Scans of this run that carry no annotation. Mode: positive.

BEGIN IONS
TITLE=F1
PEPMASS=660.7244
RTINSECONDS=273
73.025 4
80.051 5
87.040 7
89.056 56
102.063 12
117.086 7
124.075 21
131.064 8
133.080 100
134.083 5
144.070 38
146.087 11
155.092 15
166.083 38
168.099 6
177.104 60
178.110 4
188.095 30
199.117 8
210.107 18
221.128 15
232.119 10
254.131 7
265.152 7
393.191 5
481.241 5
657.996 4
658.336 9
END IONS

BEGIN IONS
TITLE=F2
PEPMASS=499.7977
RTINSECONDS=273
58.039 3
73.026 18
80.051 20
87.040 10
89.056 74
102.063 37
111.068 4
124.075 43
131.065 3
133.080 100
134.083 5
137.057 4
144.070 11
146.087 17
155.092 12
166.083 14
168.099 8
175.087 3
177.104 44
178.107 5
188.096 6
199.116 3
210.108 4
221.129 10
232.120 3
393.193 3
437.220 4
481.244 3
END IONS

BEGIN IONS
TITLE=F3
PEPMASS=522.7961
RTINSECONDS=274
89.058 67
102.066 21
124.078 29
133.083 100
144.073 59
146.090 20
166.086 55
168.103 7
177.108 65
178.111 7
188.099 31
190.115 7
210.111 22
221.133 24
232.123 15
254.136 8
393.198 9
437.226 10
481.249 13
520.015 13
521.270 88
END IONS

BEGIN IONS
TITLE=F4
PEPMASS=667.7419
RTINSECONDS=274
80.053 7
87.043 11
89.058 44
90.062 4
102.065 24
111.070 4
117.089 5
124.078 27
131.066 9
133.083 100
134.087 8
144.074 8
146.090 20
155.096 28
166.087 9
168.103 9
175.091 5
177.108 59
178.110 3
188.099 7
190.115 3
199.121 16
210.111 6
219.117 3
221.133 23
232.124 5
243.146 6
265.157 5
END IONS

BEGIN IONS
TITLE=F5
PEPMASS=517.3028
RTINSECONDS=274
73.027 10
80.053 15
87.042 8
89.058 66
102.065 33
117.089 4
124.078 35
131.067 5
133.083 100
134.087 7
144.074 33
146.090 17
155.096 11
166.087 23
168.103 5
175.088 5
177.108 46
188.099 15
190.116 4
210.111 11
221.134 14
232.125 6
254.138 5
265.159 4
349.175 4
393.201 7
437.225 8
481.252 7
END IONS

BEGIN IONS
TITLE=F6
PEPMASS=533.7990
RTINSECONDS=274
89.058 31
102.065 7
124.078 9
133.083 48
144.074 31
146.091 7
166.086 30
177.108 29
188.099 19
210.112 13
221.133 10
232.124 11
254.138 6
276.148 5
437.228 5
525.279 6
530.772 8
531.022 11
531.272 7
532.277 100
END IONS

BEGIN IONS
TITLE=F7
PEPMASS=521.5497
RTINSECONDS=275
73.027 12
80.053 16
87.042 13
89.058 61
90.062 4
102.066 33
117.088 4
124.078 34
131.067 5
133.083 100
134.086 6
137.060 5
144.074 23
146.090 15
155.096 11
166.086 21
168.103 6
175.090 3
177.108 44
178.112 4
188.099 13
190.115 3
210.111 6
221.133 11
232.123 6
254.136 4
437.226 3
481.252 5
END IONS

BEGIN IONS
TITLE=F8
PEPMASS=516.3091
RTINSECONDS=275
73.027 12
80.053 17
87.042 10
89.058 75
90.062 4
102.065 31
124.078 36
131.067 4
133.083 100
134.086 7
144.073 28
146.091 20
155.095 13
166.086 21
168.103 7
175.088 4
177.108 44
178.111 4
188.099 16
190.115 5
199.121 5
210.113 6
221.133 14
232.124 4
349.175 5
393.200 6
437.223 6
481.254 6
END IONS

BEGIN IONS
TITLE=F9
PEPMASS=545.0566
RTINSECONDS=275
89.060 16
133.085 21
144.076 17
166.089 15
177.111 16
188.102 12
210.115 8
221.136 5
232.128 7
254.140 4
537.780 4
541.787 5
542.042 7
542.290 6
543.293 95
543.544 100
END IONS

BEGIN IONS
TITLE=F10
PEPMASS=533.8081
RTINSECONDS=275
73.028 7
80.054 9
87.044 7
89.060 60
102.067 21
124.080 28
131.069 6
133.085 100
134.089 6
137.063 6
144.076 38
146.093 18
155.098 13
166.089 35
168.107 8
175.092 7
177.111 61
188.102 23
210.115 17
221.138 16
232.128 10
254.141 7
265.163 6
393.206 6
437.233 6
481.261 7
525.286 7
532.286 38
END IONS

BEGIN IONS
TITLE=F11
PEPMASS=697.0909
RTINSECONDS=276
80.055 5
87.044 8
89.059 43
102.067 15
111.073 3
117.090 7
124.080 26
131.069 8
133.085 100
134.089 4
144.076 8
146.093 19
155.099 35
166.090 11
168.106 9
175.095 10
177.111 74
178.114 5
188.102 11
199.125 19
210.115 5
219.120 5
221.137 26
232.129 8
243.150 7
254.141 6
265.161 10
309.188 5
END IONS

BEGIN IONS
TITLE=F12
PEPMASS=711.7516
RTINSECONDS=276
80.055 4
87.044 8
89.059 42
102.067 16
117.090 10
124.080 22
131.070 7
133.085 100
134.089 6
144.076 13
146.093 20
155.098 32
166.089 17
168.107 11
175.094 9
177.111 68
178.115 5
188.102 17
190.119 7
199.124 21
210.116 13
221.137 32
232.128 14
243.150 9
254.140 10
265.162 11
276.155 5
309.188 6
END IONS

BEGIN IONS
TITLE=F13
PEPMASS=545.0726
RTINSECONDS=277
73.029 8
80.055 12
87.044 9
89.060 57
102.068 30
117.091 5
124.081 38
131.070 6
133.086 100
134.090 7
144.077 23
146.094 18
155.099 17
166.091 16
168.107 6
175.093 5
177.112 50
178.116 5
188.104 13
199.126 6
210.117 7
221.139 14
232.129 6
254.142 4
265.165 5
481.261 4
543.297 12
543.547 12
END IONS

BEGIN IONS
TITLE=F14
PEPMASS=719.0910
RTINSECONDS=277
87.046 8
89.060 57
102.068 13
117.091 8
124.081 14
131.071 6
133.086 100
134.088 7
144.077 31
146.093 15
155.100 20
166.090 42
168.106 7
175.096 12
177.113 61
188.103 38
190.120 10
199.126 19
210.116 28
221.139 31
232.130 19
243.151 11
254.142 10
265.164 16
276.156 9
393.208 8
716.733 5
717.064 11
END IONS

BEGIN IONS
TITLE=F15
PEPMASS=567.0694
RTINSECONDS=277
89.060 5
102.069 2
124.081 2
133.086 10
144.077 6
146.094 2
166.091 6
177.113 6
188.103 5
210.117 3
221.120 1
221.139 2
232.130 2
254.143 2
563.808 1
564.054 1
564.307 1
565.309 17
565.561 20
567.065 100
END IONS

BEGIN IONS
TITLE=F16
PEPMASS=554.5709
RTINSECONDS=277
73.029 7
80.055 13
87.044 8
89.060 55
102.068 28
124.081 32
131.071 6
133.086 100
134.089 7
144.077 26
146.094 17
155.099 16
166.090 28
168.107 9
175.094 6
177.113 55
178.117 5
188.104 19
190.119 5
199.126 5
210.117 14
221.138 14
232.129 9
254.143 5
265.163 5
393.209 5
437.237 6
525.288 6
END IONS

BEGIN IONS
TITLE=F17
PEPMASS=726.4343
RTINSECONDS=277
80.055 5
87.045 12
89.060 42
102.068 15
117.092 6
124.081 27
131.070 8
133.086 100
134.089 7
144.077 10
146.095 18
155.099 29
166.090 11
168.109 7
175.096 8
177.112 66
188.103 11
190.120 5
199.126 17
210.117 8
219.123 5
221.139 31
232.130 5
243.151 10
254.143 7
265.164 13
276.154 4
309.191 11
END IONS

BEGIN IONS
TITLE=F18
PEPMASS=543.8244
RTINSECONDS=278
73.029 13
80.055 15
87.044 9
89.060 60
90.063 2
102.068 37
111.073 5
117.091 4
124.081 41
131.070 4
133.086 100
134.089 6
144.077 15
146.094 20
155.100 19
166.090 10
168.108 7
175.095 5
177.112 45
178.115 3
188.103 7
190.121 3
199.125 6
210.116 4
221.139 13
232.129 4
265.165 3
481.261 2
END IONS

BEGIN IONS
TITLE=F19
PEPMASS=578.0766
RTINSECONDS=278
89.060 6
102.068 2
124.082 2
133.086 12
144.077 8
146.094 2
155.099 1
166.090 6
177.113 7
188.103 5
210.117 3
221.139 3
232.129 3
254.143 2
276.156 1
569.314 1
574.810 1
575.065 1
575.315 1
576.316 16
576.567 16
578.071 100
END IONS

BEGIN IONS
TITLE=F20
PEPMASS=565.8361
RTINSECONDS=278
73.029 7
80.055 12
87.045 9
89.060 57
102.068 31
117.091 4
124.081 39
131.070 7
133.086 100
134.090 8
144.077 23
146.094 19
155.099 15
166.090 22
168.107 8
175.096 6
177.113 55
178.116 4
188.104 15
190.121 4
199.125 6
210.117 9
221.138 17
232.130 8
254.142 6
265.164 6
481.263 4
525.288 4
END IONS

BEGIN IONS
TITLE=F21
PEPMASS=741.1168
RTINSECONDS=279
80.055 6
87.045 9
89.060 59
102.067 20
113.059 5
117.092 11
124.081 27
131.070 9
133.086 100
144.077 9
146.094 20
155.099 25
166.090 12
168.108 13
175.098 11
177.113 72
178.116 6
188.103 9
190.120 8
199.125 22
210.119 8
219.125 6
221.140 45
232.130 6
243.151 19
265.166 11
309.188 8
353.218 6
END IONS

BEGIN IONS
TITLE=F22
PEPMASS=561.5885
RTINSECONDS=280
58.043 4
73.030 14
80.055 11
87.044 6
89.061 52
102.069 31
117.092 4
124.082 41
131.071 6
133.087 100
144.078 27
146.095 21
155.100 10
161.119 4
166.092 17
175.100 5
177.114 54
188.106 19
199.125 5
210.121 5
212.137 4
221.140 14
232.132 9
309.195 4
393.212 7
437.240 8
481.263 5
526.298 4
END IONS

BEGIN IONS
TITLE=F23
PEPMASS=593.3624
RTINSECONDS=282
73.026 8
80.051 11
87.040 8
89.056 58
102.064 27
117.087 5
124.076 35
131.064 6
133.081 100
134.084 6
144.071 30
146.088 25
155.093 18
166.083 25
168.100 10
175.088 6
177.105 53
178.108 6
188.095 21
199.118 8
210.108 11
221.129 16
232.120 9
254.132 6
265.155 5
393.194 4
437.217 5
481.240 4
END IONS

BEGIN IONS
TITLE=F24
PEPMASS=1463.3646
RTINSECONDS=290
87.049 5
133.090 14
177.118 13
221.145 9
265.171 5
309.202 7
353.234 11
397.260 8
441.281 11
485.307 10
529.345 7
573.362 12
617.395 9
635.411 7
705.448 11
749.480 7
750.479 6
793.497 7
881.560 6
925.603 5
969.611 5
1013.647 5
1057.679 5
1189.760 6
1459.889 44
1460.396 86
1460.908 100
1461.409 56
END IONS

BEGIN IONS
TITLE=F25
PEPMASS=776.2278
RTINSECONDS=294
80.055 6
87.045 11
89.061 46
102.069 21
117.093 11
124.083 28
131.072 9
133.088 100
134.091 6
144.079 4
146.096 24
155.102 28
161.120 4
166.093 5
168.109 16
175.100 9
177.115 70
178.117 5
188.106 4
190.123 9
199.129 22
212.137 5
219.126 5
221.141 36
243.156 13
265.169 15
309.197 9
353.221 4
END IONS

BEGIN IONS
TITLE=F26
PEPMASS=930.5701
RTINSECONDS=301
87.040 11
89.055 35
102.062 8
113.053 6
117.084 17
124.074 17
131.062 13
133.079 100
146.086 16
155.091 16
161.108 12
168.098 17
175.087 13
177.103 88
188.093 7
190.109 12
199.115 30
210.105 10
212.120 10
219.111 8
221.126 52
232.116 9
243.138 20
265.150 32
309.173 16
353.198 12
397.224 8
441.245 7
END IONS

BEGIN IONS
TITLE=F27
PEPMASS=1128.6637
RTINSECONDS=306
87.043 21
89.059 46
102.067 16
117.090 20
131.070 9
133.086 100
161.118 22
166.089 10
177.110 59
190.120 9
199.124 12
210.114 10
219.122 11
221.137 42
243.152 12
265.172 15
287.180 11
309.191 16
353.214 10
375.218 9
395.219 10
397.241 13
441.269 15
529.328 14
573.342 11
749.442 11
1126.903 24
1127.150 25
END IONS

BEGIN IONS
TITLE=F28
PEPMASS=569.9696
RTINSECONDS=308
73.029 33
80.055 27
87.044 17
89.060 100
90.063 6
102.068 41
113.062 5
117.091 7
124.081 33
131.068 8
133.087 97
134.090 5
137.065 7
144.078 20
146.095 22
166.091 15
177.113 44
188.106 7
196.086 8
207.059 6
221.140 15
233.072 6
251.081 7
277.098 7
331.173 6
437.241 7
481.262 6
525.291 6
END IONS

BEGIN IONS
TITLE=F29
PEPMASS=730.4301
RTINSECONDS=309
80.055 11
87.045 9
89.060 45
102.068 22
117.091 13
124.081 27
133.086 100
144.078 23
146.093 27
155.099 15
166.091 35
168.107 16
175.095 9
177.113 66
188.104 40
190.121 10
199.125 8
210.119 24
221.138 25
232.131 20
235.796 9
254.142 10
265.166 11
279.820 8
283.177 7
419.223 7
701.391 6
727.416 6
END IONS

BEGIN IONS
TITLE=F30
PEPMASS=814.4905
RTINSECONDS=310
87.044 16
89.060 40
102.066 24
117.091 9
124.082 38
131.072 7
133.086 100
134.089 9
144.077 11
146.095 37
155.100 12
166.090 17
168.106 25
175.094 15
177.113 77
188.103 23
190.119 11
199.125 23
210.116 11
212.134 12
219.121 6
221.138 54
232.129 10
243.152 11
265.165 11
276.156 8
309.195 9
353.215 8
END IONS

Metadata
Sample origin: Homo sapiens
Instrument: maXis
Preparation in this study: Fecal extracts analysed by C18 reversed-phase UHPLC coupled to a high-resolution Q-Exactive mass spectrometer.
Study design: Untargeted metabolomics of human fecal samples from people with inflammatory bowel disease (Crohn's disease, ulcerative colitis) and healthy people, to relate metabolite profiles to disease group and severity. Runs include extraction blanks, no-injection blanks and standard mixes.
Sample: material: feces; clinical group: ulcerative colitis
Project: IBD Severity Part 2 Human Samples
Tags: Human, IBD, Fecal, Serum
